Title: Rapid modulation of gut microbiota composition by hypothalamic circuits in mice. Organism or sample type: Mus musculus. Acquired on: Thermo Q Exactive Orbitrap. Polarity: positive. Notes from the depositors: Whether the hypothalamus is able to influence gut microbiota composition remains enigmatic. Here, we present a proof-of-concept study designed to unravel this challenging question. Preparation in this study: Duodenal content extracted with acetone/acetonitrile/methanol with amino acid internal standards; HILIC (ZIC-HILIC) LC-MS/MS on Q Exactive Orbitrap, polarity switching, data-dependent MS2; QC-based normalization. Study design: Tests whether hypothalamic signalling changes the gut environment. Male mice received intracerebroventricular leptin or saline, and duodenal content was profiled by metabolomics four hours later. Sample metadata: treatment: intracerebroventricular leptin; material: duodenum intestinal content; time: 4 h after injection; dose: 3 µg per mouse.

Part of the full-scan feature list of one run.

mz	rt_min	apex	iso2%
284.1325	18.62	1.0e5	-
152.1070	18.62	5.1e4	-
123.0997	18.62	4.2e4	-
122.0711	18.62	3.1e4	-
168.0655	18.62	2.8e4	-
186.0761	18.62	2.6e4	-
610.5403	18.67	1.0e5	-
110.0600	18.67	9.7e4	-
227.1387	18.67	3.7e4	-
126.1277	18.67	2.6e4	-
136.1121	18.67	2.6e4	-
218.1498	18.72	1.5e5	-
261.1554	18.72	1.2e5	-
341.1561	18.72	6.1e4	-
180.0875	18.72	3.0e4	-
206.1518	18.78	2.4e5	-
275.1710	18.78	7.9e4	-
427.1932	18.83	5.2e4	-
155.9738	18.83	3.1e4	-
115.1229	18.83	2.6e4	-
147.1685	18.83	2.6e4	-
168.1131	18.83	2.6e4	-
298.2735	18.83	2.5e4	-
115.0695	18.89	1.0e6	-
111.0553	18.89	8.0e5	-
118.0662	18.89	1.9e5	-
137.1073	18.89	3.4e4	-
629.2624	18.89	2.9e4	-
234.1446	18.94	4.9e5	-
256.1266	18.94	9.1e4	-
195.0055	18.94	3.5e4	-
92.0369	18.94	3.4e4	-
144.9821	19.05	1.2e6	-
130.1590	19.05	7.9e5	-
79.9898	19.05	5.6e5	-
167.9225	19.05	2.9e4	-
158.9220	19.05	2.8e4	-
240.0963	19.05	2.6e4	-
236.9070	19.05	2.4e4	-
156.1495	19.10	6.6e4	-
243.0021	19.10	2.8e4	-
227.9160	19.10	2.6e4	-
217.1545	19.15	5.4e4	-
227.9254	19.15	4.2e4	-
173.0434	19.15	3.6e4	-
200.9965	19.15	3.2e4	-
181.0144	19.15	3.2e4	-
374.3261	19.15	2.4e4	-
216.1957	19.15	2.4e4	-
141.9833	19.15	2.4e4	-
109.0761	19.21	7.9e4	-
230.2113	19.26	3.8e4	-
192.0767	19.26	3.3e4	-
228.0074	19.26	3.3e4	-
184.1081	19.26	3.1e4	-
174.1124	19.26	2.9e4	-
112.0587	19.31	2.7e4	-
83.0407	19.37	9.6e4	-
83.0559	19.37	6.5e4	-
117.1386	19.42	1.5e5	-
234.9563	19.42	2.9e4	-
96.9218	19.42	2.6e4	-
83.0811	19.47	9.8e4	-
144.9822	19.53	1.2e6	-
83.0630	19.53	3.2e5	-
161.1648	19.53	7.7e4	-
90.0942	19.53	3.6e4	-
215.9797	19.53	2.9e4	-
181.8993	19.53	2.9e4	-
164.9300	19.53	2.6e4	-
183.1128	19.53	2.5e4	-
400.3206	19.58	2.5e4	-
121.0648	19.64	2.7e5	-
114.0997	19.64	5.0e4	-
292.2267	19.64	4.0e4	-
204.1343	19.64	3.5e4	-
162.0583	19.64	2.9e4	-
128.1433	19.64	2.8e4	-
241.1544	19.64	2.8e4	-
88.0757	19.69	8.7e5	-
130.1591	19.69	8.4e5	-
141.1134	19.69	5.1e5	-
662.5713	19.69	5.6e4	-
277.9217	19.69	4.6e4	-
240.9436	19.69	4.0e4	-
355.2835	19.69	3.3e4	-
250.9723	19.69	2.9e4	-
134.9664	19.69	2.4e4	-
147.9837	19.74	3.0e4	-
131.1291	19.85	4.3e5	-
104.0706	19.90	9.3e5	-
208.9182	19.90	7.5e4	-
267.9625	19.90	3.0e4	-
230.9148	19.90	2.9e4	-
74.0601	19.96	1.3e6	-
132.0968	19.96	4.0e4	-
114.0731	19.96	3.8e4	-
75.0571	19.96	3.6e4	-
132.1071	19.96	3.6e4	-
158.1540	19.96	2.9e4	-
